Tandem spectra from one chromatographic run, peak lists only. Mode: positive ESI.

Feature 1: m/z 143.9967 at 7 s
<productMz>84.9598 97.0073 102.0128 102.9703 120.0235 120.9809 121.9660 122.0192</productMz>
<intensity>100 8 4 19 32 5 17 36</intensity>

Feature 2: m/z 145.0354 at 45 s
<productMz>84.9599 97.0075 104.0083 121.9660 122.0193</productMz>
<intensity>17 10 4 26 100</intensity>

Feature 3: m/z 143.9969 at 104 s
<productMz>84.9598 97.0075 102.0130 102.9703 120.0236 120.9813 121.9662 122.0193</productMz>
<intensity>100 15 4 18 45 5 22 40</intensity>

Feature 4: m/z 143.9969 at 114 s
<productMz>78.9973 84.9598 97.0076 102.0132 102.9703 103.9555 120.0236 120.9808 121.9662 122.0192</productMz>
<intensity>4 100 16 4 17 4 47 4 29 47</intensity>

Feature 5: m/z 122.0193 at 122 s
<productMz>62.9294 78.9975 84.9601 97.0076 99.0038 100.0244 103.9565 104.0093 116.9664 122.0193</productMz>
<intensity>16 4 3 26 3 7 2 2 9 100</intensity>

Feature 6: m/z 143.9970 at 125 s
<productMz>62.9295 78.9973 84.9599 97.0078 102.9704 103.9556 120.0237 120.9810 121.9663 122.0194</productMz>
<intensity>7 5 100 18 18 5 59 5 39 56</intensity>

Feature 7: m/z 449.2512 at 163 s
<productMz>70.0656 218.1091 234.0604 323.2598 431.2389 449.2513</productMz>
<intensity>2 3 3 2 15 100</intensity>

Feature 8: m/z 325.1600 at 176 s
<productMz>70.0654 105.8645 111.9471 196.8293 263.1618 264.1669 307.1507 325.1601</productMz>
<intensity>4 3 3 4 100 7 36 33</intensity>

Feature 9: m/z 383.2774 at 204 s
<productMz>57.8948 57.9227 76.8982 88.8968 197.0773 226.0439 383.2772</productMz>
<intensity>10 10 11 11 13 21 100</intensity>

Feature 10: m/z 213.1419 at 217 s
<productMz>88.0758 129.0478 131.0271 131.9303 145.0429 149.9403 179.0998 195.1311 197.1106 213.1420</productMz>
<intensity>2 26 8 2 36 5 9 21 9 100</intensity>

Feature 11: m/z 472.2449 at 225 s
<productMz>124.0760 180.1021 181.1058 303.1696 347.1600 348.1613</productMz>
<intensity>4 100 3 20 27 4</intensity>

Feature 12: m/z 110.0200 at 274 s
<productMz>67.0546 77.9990 81.0698 87.0041 96.0094</productMz>
<intensity>13 9 3 100 8</intensity>

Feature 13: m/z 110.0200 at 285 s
<productMz>67.0545 69.0450 72.9375 77.9988 87.0041 96.0093</productMz>
<intensity>9 4 4 10 100 12</intensity>

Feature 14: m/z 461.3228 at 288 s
<productMz>75.0266 92.0527 175.9155 178.0102 224.0913 227.1451 244.9030 251.1848 335.2372 461.3246</productMz>
<intensity>44 12 5 5 5 5 6 5 12 100</intensity>

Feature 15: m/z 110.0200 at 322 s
<productMz>67.0546 72.9373 77.9989 87.0041 96.0093</productMz>
<intensity>6 4 12 100 9</intensity>

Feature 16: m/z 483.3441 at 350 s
<productMz>106.9778 155.0109 159.2054 163.8535 181.1211 184.0737 321.7557 483.3440</productMz>
<intensity>1 1 1 2 1 13 2 100</intensity>

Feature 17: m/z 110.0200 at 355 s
<productMz>67.0547 69.0450 72.9375 77.9989 87.0041 96.0092</productMz>
<intensity>4 4 3 12 100 12</intensity>

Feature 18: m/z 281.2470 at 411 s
<productMz>66.3935 84.6008 103.6626 128.5545 134.3206 147.3201 149.6973 194.6197 239.5068 281.2476</productMz>
<intensity>7 6 7 7 7 7 8 7 7 100</intensity>

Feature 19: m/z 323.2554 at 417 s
<productMz>62.0604 187.9174 215.9151 323.2553</productMz>
<intensity>75 7 7 100</intensity>

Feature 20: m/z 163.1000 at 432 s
<productMz>72.9374 90.9482 100.0246 105.0339 113.9637 122.0713 123.0793 131.9742 140.9728 163.0977</productMz>
<intensity>29 13 16 7 94 5 5 34 7 100</intensity>

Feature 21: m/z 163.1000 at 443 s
<productMz>72.9375 90.9476 100.0242 105.0333 113.9637 121.9573 122.0712 131.9740 140.9722 163.0976</productMz>
<intensity>27 12 4 3 100 3 4 29 5 76</intensity>

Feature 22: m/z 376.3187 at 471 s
<productMz>67.0871 105.0051 149.0282 151.8209 265.2404 333.1505 335.1653 336.1686 376.3188</productMz>
<intensity>6 6 7 6 7 27 92 9 100</intensity>

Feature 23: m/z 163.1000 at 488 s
<productMz>72.9374 90.9477 105.0336 112.9670 113.9637 122.0714 123.0785 131.9741 140.9720 163.0979</productMz>
<intensity>22 3 4 3 70 9 4 24 3 100</intensity>

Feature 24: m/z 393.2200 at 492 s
<productMz>105.1183 210.8257 307.1350 309.1508 311.1667 327.1605 329.1768 330.1796 347.1881 352.1918</productMz>
<intensity>3 3 15 23 14 6 100 6 32 3</intensity>

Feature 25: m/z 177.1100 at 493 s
<productMz>111.9684 119.0494 121.1013 134.0706 136.0876 153.9364</productMz>
<intensity>41 100 34 32 29 54</intensity>

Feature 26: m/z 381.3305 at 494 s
<productMz>65.0500 89.0585 122.0431 129.0480 131.0269 145.0434 381.3298</productMz>
<intensity>6 7 8 15 6 8 100</intensity>

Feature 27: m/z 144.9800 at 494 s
<productMz>62.9295 103.9556 121.9662 144.9823</productMz>
<intensity>16 14 100 4</intensity>

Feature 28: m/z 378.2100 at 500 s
<productMz>72.9374 210.9408 285.7674 333.1502 335.1660 336.1694 337.1824 338.1844 355.1931 356.1971</productMz>
<intensity>5 4 4 14 50 4 100 18 66 13</intensity>

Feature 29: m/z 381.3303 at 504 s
<productMz>100.9432 129.0477 145.0423 145.1053 259.2346 363.3192 381.3300</productMz>
<intensity>7 25 14 8 8 9 100</intensity>

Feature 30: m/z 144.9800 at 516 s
<productMz>62.9294 103.9556 121.9661 144.9821</productMz>
<intensity>20 14 100 4</intensity>

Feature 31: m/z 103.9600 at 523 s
<productMz>58.0656 58.9489 62.9295</productMz>
<intensity>29 4 100</intensity>

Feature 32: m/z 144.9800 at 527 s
<productMz>62.9294 103.9555 121.9661 144.9821</productMz>
<intensity>20 14 100 4</intensity>

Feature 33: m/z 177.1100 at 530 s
<productMz>88.0214 119.0493 134.0711 135.9267 136.0868 137.0820 137.0946 149.1077 153.9371 155.0149</productMz>
<intensity>41 100 29 41 82 28 45 34 58 29</intensity>

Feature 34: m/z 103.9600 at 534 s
<productMz>58.0658 60.0451 61.0402 61.9605 62.9295</productMz>
<intensity>31 10 12 5 100</intensity>

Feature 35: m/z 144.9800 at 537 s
<productMz>62.9295 103.9556 121.9662 144.9821</productMz>
<intensity>20 13 100 4</intensity>

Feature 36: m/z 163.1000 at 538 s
<productMz>72.9374 90.9478 105.0336 113.9638 122.0713 123.0791 131.9742 136.0866 147.0917 163.0979</productMz>
<intensity>17 10 2 58 9 8 22 3 2 100</intensity>

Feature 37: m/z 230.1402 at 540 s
<productMz>51.0175 53.9186 77.0043 148.0866 165.1644 230.1418</productMz>
<intensity>6 5 8 29 8 100</intensity>

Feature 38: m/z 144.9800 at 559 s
<productMz>62.9295 103.9556 121.9662 144.9821</productMz>
<intensity>18 12 100 4</intensity>

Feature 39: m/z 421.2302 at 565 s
<productMz>57.0703 62.9884 63.0323 63.0748 115.0784 253.0417 309.1042 365.1682</productMz>
<intensity>52 5 6 5 6 100 41 10</intensity>

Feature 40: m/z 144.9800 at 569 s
<productMz>62.9295 103.9555 121.9661 144.9822</productMz>
<intensity>17 12 100 4</intensity>

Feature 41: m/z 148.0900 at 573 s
<productMz>105.0335 107.0603 108.0557 121.0286 123.9645 148.0867</productMz>
<intensity>6 8 6 7 10 100</intensity>

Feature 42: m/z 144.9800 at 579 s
<productMz>62.9295 103.9555 120.9648 121.9661 144.9823</productMz>
<intensity>18 13 4 100 4</intensity>

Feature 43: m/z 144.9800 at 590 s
<productMz>62.9295 103.9556 121.9662 144.9825</productMz>
<intensity>18 12 100 5</intensity>

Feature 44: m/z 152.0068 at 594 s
<productMz>70.9584 88.0043 89.0020 97.0098 100.0137 111.0202 115.9640 117.9591 129.0876 133.9748</productMz>
<intensity>8 100 15 54 27 9 14 8 8 14</intensity>

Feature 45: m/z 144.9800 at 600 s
<productMz>62.9295 103.9555 121.9662 144.9820</productMz>
<intensity>18 14 100 4</intensity>

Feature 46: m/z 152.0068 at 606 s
<productMz>62.8956 78.0361 78.9991 88.0044 89.0022 97.0096 100.0148 115.9643 133.9737</productMz>
<intensity>5 7 6 100 14 41 6 15 7</intensity>

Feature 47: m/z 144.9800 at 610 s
<productMz>62.9295 103.9557 121.9662 144.9823</productMz>
<intensity>16 12 100 4</intensity>

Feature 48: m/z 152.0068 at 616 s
<productMz>83.9645 88.0043 89.0016 97.0096 100.0138 111.0199 115.9643 133.9746</productMz>
<intensity>7 100 9 54 22 12 12 8</intensity>

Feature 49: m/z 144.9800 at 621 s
<productMz>62.9295 103.9555 121.9662 144.9825</productMz>
<intensity>19 11 100 4</intensity>

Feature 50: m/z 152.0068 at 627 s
<productMz>68.0498 75.8787 83.0860 88.0044 89.0020 96.0743 96.8805 97.0096 100.0136 112.1204</productMz>
<intensity>15 13 11 100 21 12 15 30 19 11</intensity>

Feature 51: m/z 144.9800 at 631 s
<productMz>62.9295 103.9555 121.9661 144.9824</productMz>
<intensity>20 15 100 3</intensity>

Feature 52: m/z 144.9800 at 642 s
<productMz>62.9295 103.9555 121.9662</productMz>
<intensity>17 16 100</intensity>

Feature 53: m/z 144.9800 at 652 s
<productMz>62.9294 103.9555 121.9661 144.9821</productMz>
<intensity>20 13 100 5</intensity>

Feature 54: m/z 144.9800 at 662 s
<productMz>62.9294 103.9554 121.9661 144.9823</productMz>
<intensity>17 12 100 7</intensity>

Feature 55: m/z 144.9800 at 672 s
<productMz>62.9295 103.9554 121.9661</productMz>
<intensity>20 14 100</intensity>

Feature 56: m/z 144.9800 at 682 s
<productMz>62.9294 103.9553 121.9661 144.9830</productMz>
<intensity>16 13 100 5</intensity>

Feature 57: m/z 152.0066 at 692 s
<productMz>88.0043 97.0095 98.0068 111.0201</productMz>
<intensity>100 46 12 17</intensity>

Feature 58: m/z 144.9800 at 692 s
<productMz>62.9294 103.9555 121.9661</productMz>
<intensity>20 12 100</intensity>

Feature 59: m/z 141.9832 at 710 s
<productMz>59.9307 99.0917 100.9567 116.9719 118.9673 141.9833</productMz>
<intensity>18 3 10 4 100 4</intensity>

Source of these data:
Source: Rattus norvegicus
Mass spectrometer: Q Exactive
This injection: extract: 50% MeOH; material: cecum; method: C18 reverse phase, positive mode, Q Exactive; setting: site MI
Data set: CMI - SEED - Cecum Metabolomics
Accession: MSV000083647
